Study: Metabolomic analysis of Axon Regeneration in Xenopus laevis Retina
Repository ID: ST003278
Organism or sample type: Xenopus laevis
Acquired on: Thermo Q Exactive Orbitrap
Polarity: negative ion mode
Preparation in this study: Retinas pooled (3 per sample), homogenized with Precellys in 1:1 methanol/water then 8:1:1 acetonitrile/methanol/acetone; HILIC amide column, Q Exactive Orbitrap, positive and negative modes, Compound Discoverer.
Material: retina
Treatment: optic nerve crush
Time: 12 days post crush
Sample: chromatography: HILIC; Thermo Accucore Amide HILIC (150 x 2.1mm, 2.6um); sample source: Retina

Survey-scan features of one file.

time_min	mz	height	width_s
0.05	235.9258	7.9e4	4
0.05	312.7313	7.2e4	4
0.17	257.8192	1.7e4	5
0.17	91.0107	1.1e4	9
0.17	789.3712	6.2e3	7
0.19	218.8167	2.6e4	4
0.19	220.8138	2.2e4	6
0.19	203.7985	1.1e4	7
0.19	323.0136	9.0e3	7
0.19	162.9023	7.7e3	9
0.19	204.8839	7.4e3	9
0.19	190.8424	6.1e3	6
0.20	196.8520	7.7e3	8
0.22	189.9308	4.2e4	6
0.24	158.8697	5.0e4	6
0.24	252.1087	1.8e4	10
0.24	237.7952	1.8e4	6
0.24	162.8653	1.4e4	5
0.24	141.8935	1.1e4	5
0.24	268.7960	1.1e4	6
0.24	139.0059	1.0e4	5
0.27	146.9377	2.7e5	4
0.27	125.8992	2.7e5	4
0.27	170.8701	2.5e5	6
0.27	172.0836	2.4e5	12
0.27	246.8050	2.4e5	5
0.27	178.8148	2.2e5	5
0.27	176.8167	1.8e5	4
0.27	172.0911	1.8e5	7
0.27	312.7314	1.8e5	6
0.27	144.8939	1.7e5	6
0.27	125.8981	1.6e5	4
0.27	172.8672	1.6e5	6
0.27	148.0065	1.6e5	6
0.27	91.0023	1.5e5	5
0.27	235.9261	1.4e5	4
0.27	314.7291	1.3e5	5
0.27	309.9585	1.3e5	7
0.27	310.7335	1.2e5	6
0.27	144.8927	1.2e5	5
